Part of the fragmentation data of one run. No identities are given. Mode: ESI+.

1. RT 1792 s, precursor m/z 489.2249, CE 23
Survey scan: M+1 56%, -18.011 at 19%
72.7281/646
85.1294/635
136.2031/690
345.6660/654
489.2253/10000

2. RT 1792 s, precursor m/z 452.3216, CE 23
228.9691/10000
348.7465/4355
379.1966/5312

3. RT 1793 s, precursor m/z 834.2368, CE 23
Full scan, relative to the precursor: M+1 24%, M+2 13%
88.9783/5596
102.0223/5723
108.0096/5713
184.8759/5303
202.0892/10000
339.1548/6431
355.0707/7334
356.0705/7051
358.0646/5781
704.4561/6470
749.9697/6221
778.7628/6309

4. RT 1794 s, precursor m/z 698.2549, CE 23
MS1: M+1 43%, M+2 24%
80.9480/6011
202.0892/10000
221.0849/5913
394.0946/5293
426.4001/5449
624.4969/7866

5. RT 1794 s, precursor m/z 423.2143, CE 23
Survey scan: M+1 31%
116.8528/527
147.1303/506
160.0041/587
306.1104/573
357.0170/561
423.2140/10000

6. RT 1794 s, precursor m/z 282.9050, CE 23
93.0616/7446
105.9835/10000
163.1337/8388
268.7936/8137

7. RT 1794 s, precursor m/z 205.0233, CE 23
50.9037/834
54.0430/1065
88.9784/1616
106.0155/914
127.8568/1010
158.8601/880
182.1979/869
205.0232/10000

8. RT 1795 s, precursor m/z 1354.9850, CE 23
202.0892/10000
390.0684/6836
499.1198/5332
559.8455/6494
1326.1653/8110

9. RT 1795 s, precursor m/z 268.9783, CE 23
99.9262/8735
106.8908/8613
120.1591/10000
268.9780/9741

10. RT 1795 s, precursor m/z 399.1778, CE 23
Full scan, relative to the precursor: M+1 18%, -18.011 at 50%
50.0479/208
50.0574/226
104.8956/230
160.8074/214
186.2355/203
201.9763/208
241.2032/231
284.2957/225
399.1778/10000

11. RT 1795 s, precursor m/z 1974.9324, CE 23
155.0396/7690
196.9749/6401
202.0892/10000
219.5488/6538
351.6456/8730
443.6477/6743
486.1053/7559
624.4557/7222
673.0596/8423
1252.5635/7285
1387.2804/6997
1469.9009/6997

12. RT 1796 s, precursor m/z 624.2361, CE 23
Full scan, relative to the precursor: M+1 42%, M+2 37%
90.0748/5552
110.8875/5703
115.8885/6274
154.1232/5000
199.8834/5034
218.9797/5537
228.9635/10000
300.2201/5996
463.3868/6631
502.4149/5908

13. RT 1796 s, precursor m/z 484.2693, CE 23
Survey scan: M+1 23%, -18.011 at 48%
56.0802/2791
75.0528/3167
80.0544/3035
198.1985/2262
202.0891/4353
228.9581/4563
228.9728/4399
229.9310/2649
231.8530/2194
484.2754/10000

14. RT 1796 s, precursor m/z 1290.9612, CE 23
202.0892/10000
221.8832/6465
493.4168/6162
764.3117/6523
1273.4160/6880

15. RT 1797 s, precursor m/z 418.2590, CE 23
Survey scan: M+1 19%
61.0784/5879
228.9692/10000
329.2540/5518
368.3268/5630
372.0381/5703

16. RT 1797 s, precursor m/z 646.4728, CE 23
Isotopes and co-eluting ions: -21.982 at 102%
76.9449/8477
79.1139/8262
89.9344/8174
112.9300/7944
126.1344/7910
139.1839/8745
151.0970/9326
155.0892/7192
203.0814/10000
225.2511/7881
385.1874/7681
408.2300/8252
476.1713/7119
499.2509/8237

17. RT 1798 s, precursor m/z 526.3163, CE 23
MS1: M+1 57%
108.9102/1211
174.8919/1683
202.0780/10000
236.1993/1528
313.2986/1469
393.7188/1573

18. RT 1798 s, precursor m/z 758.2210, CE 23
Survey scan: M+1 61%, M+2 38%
149.0448/1197
167.0558/1210
202.0776/3472
221.0852/1493
225.0433/1885
239.0945/1333
281.0508/4827
295.1024/784
299.0616/10000
341.0182/1346
355.0695/3960
359.0288/3618
415.0360/3538
429.0888/6914
475.0078/803
503.1067/6699
574.9556/716
758.2222/770

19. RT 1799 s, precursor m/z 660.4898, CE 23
88.9783/2391
160.0983/1566
202.0780/7192
228.9659/10000
519.1058/1736

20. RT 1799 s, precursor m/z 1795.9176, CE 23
189.6245/2003
199.6288/1990
202.0780/10000
207.4568/1774
288.4880/1726
289.6103/1825
368.5382/1886
405.4829/2035
517.8300/2070
1065.8148/2255

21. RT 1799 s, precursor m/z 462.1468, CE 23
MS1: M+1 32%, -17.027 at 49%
88.9784/2040
115.9679/1387
202.0775/10000
203.0820/2229
294.1046/1628
311.3691/1554
372.2493/1461
378.3324/1575
431.8607/1863

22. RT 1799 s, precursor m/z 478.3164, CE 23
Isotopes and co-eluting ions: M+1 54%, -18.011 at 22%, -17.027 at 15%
116.9805/1715
165.1935/1946
188.9633/1700
202.0784/10000
203.0829/2029
228.9614/2377
345.9869/1897

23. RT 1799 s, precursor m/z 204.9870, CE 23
88.9782/2505
105.8668/988
156.1721/951
158.9551/927
176.8942/1329
202.0773/5200
204.9873/10000

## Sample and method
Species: Homo sapiens
MS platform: Thermo Orbitrap Exploris 240
Sample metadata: treatment: mock infection; material: cultured fibroblast cells; strain: HFF-hTERT fibroblasts; time: 48 hours post infection; sample source: Primary human fibroblast cells (HFF); infection status: Uninfected
Project: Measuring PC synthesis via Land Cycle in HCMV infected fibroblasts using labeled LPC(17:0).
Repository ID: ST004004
